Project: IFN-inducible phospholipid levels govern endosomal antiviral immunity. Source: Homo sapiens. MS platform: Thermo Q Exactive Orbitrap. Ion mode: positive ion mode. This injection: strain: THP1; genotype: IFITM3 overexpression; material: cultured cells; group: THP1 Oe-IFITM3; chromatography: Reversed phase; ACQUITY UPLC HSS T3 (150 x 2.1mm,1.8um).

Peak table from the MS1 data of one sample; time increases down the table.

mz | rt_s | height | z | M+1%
750.5567 | 669 | 2.1e4 | - | -
682.6341 | 669 | 2.0e4 | - | -
877.7614 | 669 | 2.0e4 | - | -
664.4578 | 669 | 1.9e4 | - | -
290.2690 | 669 | 1.6e4 | - | -
778.6584 | 669 | 1.5e5 | - | -
653.6627 | 669 | 1.5e5 | - | -
843.7318 | 669 | 1.1e5 | - | -
888.7641 | 669 | 8.0e4 | 1 | 59
696.6859 | 669 | 7.1e4 | 1 | 55
705.5432 | 669 | 3.5e4 | - | -
169.1639 | 669 | 3.0e4 | - | -
385.3467 | 669 | 2.6e4 | - | -
570.5457 | 669 | 2.4e4 | - | -
840.7288 | 669 | 2.0e4 | - | -
183.1772 | 669 | 1.9e4 | - | -
155.1649 | 669 | 1.6e4 | - | -
664.6602 | 671 | 1.5e5 | 1 | 47
669.5598 | 671 | 7.7e4 | 1 | 52
646.6492 | 671 | 5.7e4 | 1 | 55
929.7911 | 671 | 4.8e4 | 1 | 48
301.2163 | 671 | 4.3e4 | - | -
751.6588 | 671 | 3.9e4 | - | -
715.5858 | 671 | 3.1e4 | - | -
745.6241 | 671 | 2.3e4 | - | -
722.7133 | 671 | 2.1e4 | - | -
551.5026 | 671 | 1.7e4 | - | -
908.7888 | 671 | 4.9e4 | 1 | 76
736.6443 | 673 | 1.4e5 | 1 | 53
844.7343 | 673 | 6.1e4 | - | -
190.1590 | 673 | 1.6e4 | - | -
740.7119 | 673 | 5.4e4 | 1 | 60
586.5406 | 673 | 4.7e4 | 1 | 41
866.7791 | 673 | 4.4e4 | 1 | 49
153.0904 | 673 | 2.2e4 | - | -
202.9737 | 673 | 2.0e4 | - | -
221.9794 | 673 | 1.8e4 | - | -
155.1338 | 673 | 1.8e4 | - | -
662.5861 | 673 | 1.7e4 | - | -
235.2259 | 673 | 1.4e4 | - | -
698.6282 | 674 | 1.0e5 | 1 | 46
762.6608 | 674 | 5.9e4 | 1 | 59
955.8066 | 674 | 3.3e4 | 1 | 56
169.1638 | 674 | 2.7e4 | - | -
840.6256 | 674 | 2.0e4 | - | -
180.1093 | 674 | 1.9e4 | - | -
433.0048 | 674 | 1.9e4 | - | -
1008.7968 | 674 | 1.7e4 | - | -
907.8086 | 674 | 1.7e4 | - | -
981.8219 | 674 | 1.6e4 | - | -
562.9294 | 674 | 1.6e4 | - | -
480.9262 | 674 | 1.6e4 | - | -
696.6498 | 675 | 1.9e5 | 1 | 47
722.6647 | 675 | 1.6e5 | 1 | 50
721.6237 | 675 | 1.5e5 | 1 | 41
685.5531 | 675 | 1.2e5 | 1 | 56
670.6341 | 675 | 8.4e4 | 1 | 48
914.7799 | 675 | 7.1e4 | 1 | 60
710.7009 | 675 | 4.4e4 | 1 | 56
666.6749 | 675 | 4.0e4 | - | -
680.5978 | 675 | 3.4e4 | - | -
972.7698 | 675 | 2.7e4 | - | -
1030.6894 | 675 | 2.3e4 | - | -
869.7200 | 675 | 2.2e4 | - | -
840.6833 | 675 | 2.2e4 | - | -
922.7214 | 675 | 2.0e4 | - | -
779.6607 | 676 | 9.9e4 | - | -
864.7638 | 676 | 7.1e4 | 1 | 59
900.7392 | 676 | 5.7e4 | - | -
277.2163 | 676 | 4.5e4 | - | -
940.7952 | 676 | 4.4e4 | 1 | 70
788.6768 | 676 | 3.7e4 | - | -
905.7917 | 676 | 3.1e4 | - | -
270.2063 | 676 | 2.9e4 | - | -
748.6802 | 676 | 2.8e4 | - | -
928.6758 | 676 | 2.0e4 | 1 | 77
1034.8147 | 676 | 1.9e4 | - | -
678.6757 | 676 | 3.0e5 | 1 | 44
890.7797 | 676 | 1.8e5 | 1 | 65
611.5974 | 676 | 1.8e5 | 1 | 44
637.6131 | 676 | 1.8e5 | 1 | 49
593.5866 | 676 | 1.1e5 | 1 | 46
660.6649 | 676 | 1.0e5 | 1 | 47
619.6021 | 676 | 8.2e4 | 1 | 51
931.8071 | 676 | 8.0e4 | 1 | 69
663.6288 | 676 | 7.4e4 | - | -
636.6651 | 676 | 6.6e4 | - | -
633.5795 | 676 | 4.7e4 | - | -
659.5948 | 676 | 4.1e4 | - | -
736.7290 | 676 | 3.6e4 | - | -
895.7365 | 676 | 2.4e4 | - | -
226.1802 | 676 | 2.4e4 | - | -
971.7236 | 676 | 2.2e4 | - | -
267.1953 | 676 | 2.1e4 | - | -
395.3115 | 676 | 1.6e4 | - | -
671.5761 | 678 | 9.0e4 | 1 | 50
654.6395 | 678 | 7.4e4 | 1 | 49
750.6606 | 678 | 5.2e4 | - | -
680.6546 | 678 | 4.7e4 | 1 | 57
628.6240 | 678 | 3.6e4 | - | -
303.2318 | 678 | 2.3e4 | - | -
433.3312 | 678 | 1.8e4 | - | -
910.6650 | 678 | 1.7e4 | - | -
832.7066 | 678 | 1.7e4 | - | -
401.1594 | 678 | 1.4e4 | - | -
842.7067 | 678 | 1.5e5 | 1 | 46
916.7951 | 678 | 1.3e5 | 1 | 60
957.8221 | 678 | 6.0e4 | 1 | 53
732.7219 | 678 | 3.8e4 | - | -
901.7428 | 678 | 3.6e4 | - | -
127.1273 | 678 | 3.4e4 | - | -
145.1335 | 678 | 2.5e4 | - | -
789.6808 | 678 | 2.1e4 | - | -
199.2079 | 678 | 1.6e4 | - | -
882.7326 | 679 | 2.8e5 | 1 | 83
753.6714 | 679 | 1.6e5 | - | -
717.6000 | 679 | 1.2e5 | 1 | 46
600.5562 | 679 | 1.1e5 | 1 | 42
141.1443 | 679 | 7.0e4 | - | -
682.6140 | 679 | 6.8e4 | - | -
495.4405 | 679 | 5.7e4 | - | -
439.3779 | 679 | 5.0e4 | - | -
664.6021 | 679 | 4.8e4 | - | -
796.7383 | 679 | 4.5e4 | - | -
467.4093 | 679 | 4.2e4 | - | -
684.6493 | 679 | 3.7e4 | - | -
776.6781 | 679 | 3.3e4 | - | -
1092.9226 | 679 | 3.2e4 | - | -
782.7224 | 679 | 3.0e4 | - | -
169.1775 | 679 | 3.0e4 | - | -
141.0918 | 679 | 2.4e4 | - | -
872.7694 | 679 | 2.1e4 | - | -
635.4558 | 679 | 2.0e4 | - | -
706.6710 | 679 | 2.0e4 | - | -
1031.6910 | 679 | 1.9e4 | - | -
183.1942 | 679 | 1.7e4 | - | -
172.1332 | 679 | 1.6e4 | - | -
647.5760 | 680 | 3.1e5 | 1 | 49
687.5684 | 680 | 1.4e5 | 1 | 55
284.2219 | 680 | 1.3e5 | - | -
723.6394 | 680 | 1.3e5 | 1 | 62
279.2318 | 680 | 9.3e4 | - | -
724.7163 | 680 | 7.7e4 | 1 | 50
680.6902 | 680 | 7.3e4 | - | -
892.7434 | 680 | 5.8e4 | 1 | 76
743.6158 | 680 | 5.4e4 | - | -
858.6896 | 680 | 4.1e4 | 1 | 75
920.8227 | 680 | 3.2e4 | 1 | 65
814.6929 | 680 | 2.9e4 | - | -
703.5436 | 680 | 2.9e4 | - | -
894.8076 | 680 | 2.7e4 | 1 | 58
235.2331 | 680 | 2.5e4 | - | -
249.1850 | 680 | 2.3e4 | - | -
244.1908 | 680 | 2.1e4 | - | -
868.7226 | 680 | 1.9e4 | - | -
156.0787 | 680 | 1.9e4 | - | -
427.3783 | 680 | 1.7e4 | - | -
251.2603 | 680 | 1.5e4 | - | -
812.6539 | 681 | 1.0e5 | 1 | 51
942.8107 | 681 | 5.5e4 | 1 | 63
716.6699 | 681 | 4.1e4 | - | -
710.6651 | 681 | 2.8e4 | - | -
822.7532 | 681 | 2.6e4 | - | -
840.7101 | 681 | 2.4e4 | - | -
714.5872 | 681 | 1.7e4 | - | -
139.1310 | 681 | 1.4e4 | - | -
872.7093 | 682 | 1.5e5 | - | -
830.6970 | 682 | 1.2e5 | 1 | 55
769.6310 | 682 | 2.7e4 | - | -
805.7024 | 682 | 2.5e4 | - | -
841.7153 | 682 | 2.1e4 | - | -
275.2006 | 682 | 2.0e4 | - | -
849.7730 | 682 | 1.9e4 | - | -
269.2109 | 682 | 1.8e4 | - | -
853.6816 | 682 | 1.7e4 | - | -
190.1590 | 682 | 1.6e4 | - | -
969.8306 | 682 | 1.5e4 | - | -
856.7171 | 683 | 1.9e5 | 1 | 59
726.6599 | 683 | 1.5e5 | 1 | 55
661.5559 | 683 | 5.2e4 | 1 | 56
899.7286 | 683 | 4.3e4 | - | -
846.6938 | 683 | 4.0e4 | - | -
719.6076 | 683 | 3.7e4 | - | -
293.2109 | 683 | 2.9e4 | - | -
897.7536 | 683 | 2.4e4 | - | -
1094.9258 | 683 | 1.8e4 | - | -
282.2544 | 683 | 1.6e4 | - | -
790.6916 | 683 | 2.3e5 | 1 | 54
866.7234 | 683 | 2.2e4 | - | -
141.1476 | 683 | 1.6e4 | - | -
752.6758 | 685 | 2.0e5 | - | -
750.6972 | 685 | 1.1e5 | 1 | 57
873.7135 | 685 | 8.4e4 | 1 | 33
614.5718 | 685 | 5.4e4 | 1 | 35
944.8258 | 685 | 4.6e4 | 1 | 70
738.7317 | 685 | 3.6e4 | - | -
848.7689 | 685 | 3.3e4 | - | -
852.7980 | 685 | 3.1e4 | - | -
694.7065 | 685 | 2.8e4 | - | -
1075.9145 | 685 | 2.4e4 | - | -
821.6627 | 685 | 2.0e4 | - | -
1032.8650 | 685 | 1.5e4 | - | -
724.6809 | 685 | 3.2e5 | 1 | 53
698.6653 | 685 | 1.8e5 | 1 | 47
918.8106 | 685 | 9.7e4 | 1 | 62
687.6257 | 685 | 5.1e4 | - | -
242.1749 | 685 | 4.6e4 | - | -
425.3985 | 685 | 3.8e4 | - | -
689.6437 | 685 | 3.8e4 | - | -
729.6367 | 685 | 3.0e4 | - | -
959.8393 | 685 | 2.8e4 | - | -
155.1003 | 685 | 2.5e4 | - | -
399.3261 | 685 | 1.9e4 | - | -
537.5237 | 685 | 1.9e4 | - | -
919.7595 | 685 | 1.7e4 | - | -
141.1568 | 685 | 1.5e4 | - | -
665.6441 | 686 | 2.7e5 | 1 | 48
778.6916 | 686 | 2.1e5 | 1 | 50
682.6705 | 686 | 1.2e5 | 1 | 47
691.6596 | 686 | 1.1e5 | 1 | 51
647.6332 | 686 | 1.1e5 | 1 | 53
313.2735 | 686 | 1.1e5 | - | -
708.6862 | 686 | 8.4e4 | 1 | 48
898.7242 | 686 | 7.5e4 | - | -
960.8247 | 686 | 6.2e4 | 1 | 68
339.2892 | 686 | 5.8e4 | - | -
706.7067 | 686 | 3.8e4 | - | -
673.6493 | 686 | 3.6e4 | - | -
874.7856 | 686 | 3.3e4 | 1 | 70
127.1279 | 686 | 3.1e4 | - | -
1153.8922 | 686 | 3.0e4 | - | -
970.7220 | 686 | 2.8e4 | - | -
847.6972 | 686 | 2.1e4 | - | -
923.7686 | 686 | 1.5e4 | - | -
288.2533 | 686 | 1.4e4 | - | -
870.7395 | 687 | 2.2e5 | 1 | 54
842.7241 | 687 | 1.4e5 | 1 | 83
639.6285 | 687 | 1.2e5 | 1 | 50
621.6177 | 687 | 7.7e4 | 1 | 44
866.7783 | 687 | 2.7e4 | 1 | 75
285.2253 | 687 | 2.6e4 | - | -
918.7585 | 687 | 1.8e4 | - | -
285.2424 | 687 | 1.7e4 | - | -
298.2377 | 687 | 1.7e4 | - | -
663.5707 | 688 | 1.8e5 | 1 | 53
868.7381 | 688 | 1.5e5 | 1 | 62
295.2267 | 688 | 1.4e5 | 1 | 21
804.7098 | 688 | 1.2e5 | 1 | 54
721.6236 | 688 | 1.1e5 | 1 | 52
277.2162 | 688 | 1.1e5 | 1 | 24
174.1125 | 688 | 6.2e4 | - | -
626.6080 | 688 | 4.2e4 | - | -
197.1974 | 688 | 2.9e4 | - | -
911.7652 | 688 | 2.7e4 | 1 | 67
1093.9246 | 688 | 2.6e4 | - | -
685.5528 | 688 | 2.5e4 | - | -
1076.9144 | 688 | 1.4e4 | - | -
771.6465 | 689 | 8.1e4 | - | -
745.6307 | 689 | 7.4e4 | 1 | 38
141.1328 | 689 | 5.6e4 | - | -
712.6805 | 689 | 4.5e4 | 1 | 45
752.7484 | 689 | 4.4e4 | 1 | 61
467.4093 | 689 | 3.8e4 | - | -
900.8015 | 689 | 3.6e4 | 1 | 63
824.7682 | 689 | 2.6e4 | - | -
449.1488 | 689 | 2.2e4 | - | -
810.7534 | 689 | 1.9e4 | - | -
862.7485 | 689 | 1.6e4 | - | -
216.1595 | 689 | 1.4e4 | - | -
850.7850 | 690 | 7.8e4 | 1 | 67
797.6621 | 690 | 7.4e4 | 1 | 56
708.7222 | 690 | 4.3e4 | - | -
830.7274 | 690 | 2.9e4 | 1 | 68
738.6962 | 690 | 2.5e4 | - | -
926.8202 | 690 | 2.1e4 | - | -
891.8153 | 690 | 2.0e4 | - | -
156.0786 | 690 | 2.0e4 | - | -
549.4883 | 690 | 1.8e4 | - | -
952.7114 | 690 | 1.7e4 | 1 | 82
970.8396 | 690 | 1.7e4 | - | -
200.1645 | 690 | 1.5e4 | - | -
894.7534 | 690 | 1.4e5 | 1 | 65
628.5872 | 690 | 6.6e4 | 1 | 36
876.8004 | 690 | 6.6e4 | 1 | 62
946.8405 | 690 | 3.5e4 | 1 | 51
813.6379 | 690 | 2.8e4 | - | -
1074.9119 | 690 | 2.7e4 | - | -
155.2080 | 690 | 2.5e4 | - | -
141.1854 | 690 | 2.1e4 | - | -
284.2947 | 690 | 1.6e4 | - | -
972.7246 | 690 | 1.4e4 | - | -
850.7040 | 692 | 1.6e5 | - | -
885.7659 | 692 | 9.3e4 | 1 | 44
823.6780 | 692 | 6.3e4 | 1 | 46
550.6284 | 692 | 4.8e4 | 1 | 43
141.1339 | 692 | 4.7e4 | - | -
169.1624 | 692 | 2.8e4 | - | -
169.1775 | 692 | 2.7e4 | - | -
199.1882 | 692 | 1.7e4 | - | -
920.7692 | 692 | 8.1e4 | 1 | 60
849.6936 | 692 | 4.3e4 | - | -
297.2423 | 692 | 2.0e4 | - | -
313.1433 | 692 | 1.3e4 | - | -
902.8163 | 693 | 4.2e4 | 1 | 71
785.6625 | 693 | 2.9e4 | - | -
928.8320 | 693 | 2.7e4 | 1 | 66
641.6266 | 693 | 2.0e4 | - | -
186.1489 | 693 | 1.4e4 | - | -
752.7122 | 694 | 1.4e5 | 1 | 50
726.6964 | 694 | 1.1e5 | 1 | 45
911.7831 | 694 | 4.3e4 | - | -
875.7119 | 694 | 3.2e4 | 1 | 67
937.7949 | 694 | 3.0e4 | 1 | 74
946.7854 | 694 | 2.8e4 | 1 | 72
811.6785 | 694 | 2.6e4 | - | -
453.4299 | 694 | 2.3e4 | - | -
227.1752 | 694 | 1.6e4 | - | -
546.9557 | 694 | 1.5e4 | - | -
804.6801 | 694 | 1.5e4 | - | -
921.7419 | 695 | 2.8e5 | 1 | 62
885.6727 | 695 | 1.9e5 | 1 | 66
197.0809 | 695 | 1.5e5 | - | -
901.6462 | 695 | 7.5e4 | 1 | 56
642.6028 | 695 | 4.0e4 | 1 | 48
964.8115 | 695 | 3.5e4 | 1 | 73
882.8094 | 695 | 3.1e4 | - | -
951.8010 | 695 | 2.9e4 | - | -
900.7768 | 695 | 2.9e4 | - | -
409.3825 | 695 | 2.4e4 | - | -
1267.9783 | 695 | 1.8e4 | - | -
914.7814 | 695 | 1.6e4 | - | -
858.7545 | 695 | 2.3e5 | 1 | 62
649.6493 | 695 | 5.0e4 | - | -
668.6620 | 695 | 4.4e4 | - | -
710.7016 | 695 | 3.9e4 | 1 | 63
675.6645 | 695 | 3.2e4 | - | -
202.1801 | 695 | 2.9e4 | - | -
195.1228 | 695 | 1.9e4 | - | -
156.1514 | 697 | 8.8e4 | - | -
158.1539 | 697 | 8.3e4 | - | -
693.6751 | 697 | 6.9e4 | 1 | 56
815.6520 | 697 | 6.5e4 | 1 | 59
773.6624 | 697 | 3.1e4 | - | -
750.6964 | 697 | 2.7e4 | - | -
401.3412 | 697 | 2.5e4 | - | -
864.7619 | 697 | 2.4e4 | - | -
922.7850 | 697 | 2.5e5 | 1 | 61
884.7695 | 697 | 1.3e5 | - | -
825.6933 | 697 | 1.2e5 | 1 | 56
799.6776 | 697 | 1.2e5 | 1 | 54
878.8163 | 697 | 9.8e4 | 1 | 58
521.4562 | 697 | 8.9e4 | 1 | 41
841.6672 | 697 | 8.5e4 | 1 | 51
495.4405 | 697 | 7.2e4 | - | -
904.8319 | 697 | 7.0e4 | 1 | 63
912.7860 | 697 | 5.1e4 | - | -
127.1271 | 697 | 4.7e4 | - | -
1152.8897 | 697 | 3.4e4 | - | -
776.7129 | 697 | 2.9e4 | - | -
864.8021 | 697 | 2.7e4 | - | -
127.1291 | 697 | 2.6e4 | - | -
890.7786 | 697 | 2.5e4 | - | -
890.8182 | 697 | 2.2e4 | - | -
705.5828 | 697 | 1.8e4 | - | -
998.8715 | 697 | 1.5e4 | - | -
683.5994 | 698 | 1.5e5 | 1 | 47
851.7086 | 698 | 9.9e4 | 1 | 65
867.6825 | 698 | 7.8e4 | 1 | 55
741.6521 | 698 | 5.6e4 | - | -
654.6396 | 698 | 4.5e4 | 1 | 50
1154.8920 | 698 | 1.9e4 | - | -
712.6804 | 698 | 1.7e4 | - | -
738.6964 | 698 | 1.6e4 | - | -
186.1682 | 698 | 1.5e4 | - | -
910.7843 | 699 | 5.7e4 | - | -
238.2277 | 699 | 2.8e4 | - | -
931.8517 | 699 | 2.4e4 | - | -
316.9201 | 699 | 1.7e4 | - | -
956.8679 | 699 | 1.6e4 | - | -
171.1379 | 699 | 1.6e4 | - | -
280.1623 | 699 | 1.6e4 | - | -
235.2331 | 699 | 1.5e4 | - | -
913.7975 | 700 | 1.7e5 | 1 | 62
939.8110 | 700 | 1.0e5 | 1 | 66
877.7251 | 700 | 8.5e4 | 1 | 53
948.8003 | 700 | 7.5e4 | 1 | 77
903.7394 | 700 | 5.9e4 | 1 | 60
893.6983 | 700 | 5.1e4 | 1 | 74
160.1332 | 700 | 4.7e4 | - | -
919.7145 | 700 | 4.0e4 | 1 | 81
143.1454 | 700 | 3.5e4 | - | -
573.4872 | 700 | 2.0e4 | - | -
957.8653 | 700 | 1.9e4 | - | -
310.3103 | 700 | 1.4e4 | - | -
767.5339 | 700 | 1.4e4 | - | -
141.1278 | 700 | 4.9e4 | - | -
143.1260 | 700 | 3.9e4 | - | -
656.6180 | 700 | 3.6e4 | 1 | 59
160.0968 | 700 | 3.2e4 | - | -
211.2168 | 700 | 2.6e4 | - | -
